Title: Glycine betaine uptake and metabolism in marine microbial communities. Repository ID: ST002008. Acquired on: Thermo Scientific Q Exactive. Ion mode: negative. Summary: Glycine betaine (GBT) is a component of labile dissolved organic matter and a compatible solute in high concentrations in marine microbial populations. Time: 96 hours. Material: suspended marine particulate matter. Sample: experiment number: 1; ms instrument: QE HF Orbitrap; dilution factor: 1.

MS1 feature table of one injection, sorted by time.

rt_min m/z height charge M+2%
7.25 107.0240 8.4e4 - -
7.26 194.9053 4.4e5 - -
7.26 148.0507 1.7e5 - -
7.26 122.0348 1.4e5 - -
7.28 120.0556 4.5e5 - -
7.28 130.0400 3.4e5 - -
7.28 121.0509 2.9e5 - -
7.28 131.0353 2.6e5 - -
7.28 274.9684 7.4e4 - -
7.29 144.9568 2.0e5 - -
7.36 103.9978 1.2e5 - -
7.36 227.2015 1.1e5 - -
7.37 60.9785 2.2e5 - -
7.39 154.0865 1.2e5 - -
7.39 146.0237 8.5e4 - -
7.40 115.0327 8.9e4 - -
7.42 61.0169 4.0e5 - -
7.42 60.9666 3.3e5 - -
7.42 129.0910 7.6e4 - -
7.43 228.8973 2.4e5 - -
7.43 226.8993 2.1e5 - -
7.43 133.0510 1.7e5 - -
7.43 175.0616 1.3e5 - -
7.45 131.0352 2.7e5 - -
7.45 121.0509 2.5e5 - -
7.45 118.0399 1.9e5 - -
7.45 186.0780 1.6e5 - -
7.45 159.0668 1.5e5 - -
7.45 115.0390 1.3e5 - -
7.45 147.0666 1.3e5 - -
7.47 220.7666 1.8e5 - -
7.48 102.0549 1.3e5 - -
7.50 65.0133 2.9e5 - -
7.50 134.0350 2.7e5 - -
7.50 92.0242 2.5e5 - -
7.50 81.0446 2.1e5 - -
7.50 68.0130 2.0e5 - -
7.50 138.0662 1.6e5 - -
7.50 163.0616 1.5e5 - -
7.51 306.6782 2.4e5 - -
7.54 299.6853 4.0e5 - -
7.56 307.6776 2.0e5 - -
7.56 308.8113 1.6e5 - -
7.57 61.0043 2.9e5 - -
7.59 61.0168 3.3e5 - -
7.59 265.7377 1.2e5 - -
7.59 310.8092 9.5e4 - -
7.60 78.9235 3.1e5 - -
7.60 179.8436 2.8e5 - -
7.60 392.8198 2.5e5 - -
7.60 366.6479 2.1e5 - -
7.60 367.6482 1.9e5 - -
7.60 123.0553 1.8e5 - -
7.62 80.9217 3.2e5 - -
7.62 301.6739 1.1e5 - -
7.63 145.0511 4.7e5 - -
7.63 260.7409 4.4e5 - -
7.63 284.7333 1.5e5 - -
7.63 163.0617 1.2e5 - -
7.63 235.9114 1.1e5 - -
7.65 239.9185 1.8e5 - -
7.65 302.6826 1.8e5 - -
7.65 228.0193 1.4e5 - -
7.66 160.8422 5.9e5 - -
7.66 266.7346 4.6e5 - -
7.66 181.8416 2.5e5 - -
7.66 368.6480 2.1e5 - -
7.66 214.0803 2.0e5 - -
7.66 61.0090 1.5e5 - -
7.66 96.9106 1.1e5 - -
7.68 169.8489 4.7e5 - -
7.68 92.0494 1.6e5 - -
7.69 221.8956 3.6e5 - -
7.69 162.8402 3.3e5 - -
7.69 158.8442 3.3e5 - -
7.69 390.8217 2.5e5 - -
7.72 304.6805 2.8e5 - -
7.72 219.8977 2.8e5 - -
7.72 364.6485 2.4e5 - -
7.72 223.8935 1.8e5 - -
7.74 284.1337 2.5e5 - -
7.75 296.6888 3.1e5 - -
7.75 61.0270 3.1e5 - -
7.75 298.6866 2.4e5 - -
7.75 121.0509 2.4e5 - -
7.75 300.6840 2.3e5 - -
7.75 130.0863 2.3e5 - -
7.75 60.9785 2.0e5 - -
7.77 218.8958 1.3e5 - -
7.77 137.9396 1.2e5 - -
7.78 370.6472 1.9e5 - -
7.78 193.0501 1.3e5 - -
7.84 139.0157 4.4e5 - -
7.84 171.8470 2.3e5 - -
7.84 228.0140 2.2e5 - -
7.84 301.6740 1.4e5 - -
7.86 222.7646 3.3e5 - -
7.86 61.0269 3.2e5 - -
7.86 167.8508 3.1e5 - -
7.86 340.8476 3.0e5 - -
7.86 109.0049 1.9e5 - -
7.86 208.0613 1.4e5 - -
7.87 114.9352 4.0e5 - -
7.87 224.7626 2.6e5 - -
7.87 204.0092 2.4e5 - -
7.87 283.9362 1.9e5 - -
7.87 342.8453 1.5e5 - -
7.87 133.0510 1.4e5 - -
7.89 61.0099 1.5e5 - -
7.90 91.0290 4.9e5 - -
7.90 130.0401 4.0e5 - -
7.90 120.0557 3.9e5 - -
7.90 131.0354 3.7e5 - -
7.90 121.0509 3.6e5 - -
7.90 157.0511 3.0e5 - -
7.90 163.0616 1.7e5 - -
7.90 220.7665 1.5e5 - -
7.90 175.0618 1.2e5 - -
7.90 116.0706 1.1e5 - -
7.92 141.0005 9.1e4 - -
7.93 61.0046 2.5e5 - -
7.93 202.0113 2.4e5 - -
7.93 303.8870 1.8e5 - -
7.95 65.0134 2.7e5 - -
7.95 107.0241 1.2e5 - -
7.98 178.0715 1.5e5 - -
7.99 80.0106 1.8e5 - -
8.01 133.0510 1.3e5 - -
8.01 120.9083 7.1e4 - -
8.02 61.0170 3.7e5 - -
8.02 61.0043 3.5e5 - -
8.02 94.9127 1.7e5 - -
8.05 61.9982 1.9e5 - -
8.05 267.0738 1.4e5 - -
8.07 96.9105 1.4e5 - -
8.08 111.0553 1.4e5 - -
8.08 146.0239 1.3e5 - -
8.11 98.0236 2.6e5 - -
8.11 115.0391 1.1e5 - -
8.13 114.0185 2.0e5 - -
8.14 301.6741 1.2e5 - -
8.16 82.0287 2.8e5 - -
8.16 68.0130 2.0e5 - -
8.16 131.0834 1.8e5 - -
8.16 103.9977 1.3e5 - -
8.16 193.0499 1.3e5 - -
8.16 159.0668 1.1e5 - -
8.16 95.0240 1.1e5 - -
8.19 307.6778 1.6e5 - -
8.20 303.8868 2.0e5 - -
8.22 220.7665 1.1e5 - -
8.23 114.9352 4.1e5 - -
8.25 61.0052 3.4e5 - -
8.25 117.0186 1.1e5 - -
8.26 61.0166 3.4e5 - -
8.26 65.0134 2.0e5 - -
8.26 63.9995 1.6e5 - -
8.28 91.0290 5.6e5 - -
8.28 171.0669 5.5e5 - -
8.28 120.0557 5.3e5 - -
8.28 105.0447 5.3e5 - -
8.28 131.0354 5.3e5 - -
8.28 121.0509 4.9e5 - -
8.28 118.0400 4.6e5 - -
8.28 157.0512 4.0e5 - -
8.28 130.0401 4.0e5 - -
8.28 136.0507 3.3e5 - -
8.28 134.0351 3.3e5 - -
8.28 186.0782 3.1e5 - -
8.28 123.0554 3.0e5 - -
8.28 150.0665 2.7e5 - -
8.28 122.0349 2.6e5 - -
8.28 148.0508 2.5e5 - -
8.28 162.0666 2.2e5 - -
8.28 147.0667 1.8e5 - -
8.28 173.0824 1.5e5 - -
8.28 163.8958 1.3e5 - -
8.28 284.2680 1.3e5 - -
8.31 151.0618 1.5e5 - -
8.33 60.9667 4.7e5 - -
8.34 81.0446 1.9e5 - -
8.34 306.6782 1.7e5 - -
8.34 102.0549 1.2e5 - -
8.36 60.9474 4.7e5 - -
8.36 90.9702 4.5e5 - -
8.36 61.0358 3.9e5 - -
8.36 165.8938 1.9e5 - -
8.37 91.0209 1.8e5 - -
8.37 228.9317 1.7e5 - -
8.37 162.9593 1.3e5 - -
8.37 103.9978 1.1e5 - -
8.39 224.7624 4.4e5 - -
8.39 249.9704 3.9e5 - -
8.39 122.9674 3.1e5 - -
8.39 213.0731 1.8e5 - -
8.39 156.9966 1.5e5 - -
8.39 141.0005 1.4e5 - -
8.39 193.0502 1.2e5 - -
8.44 215.1285 9.1e4 - -
8.45 116.9275 5.5e5 - -
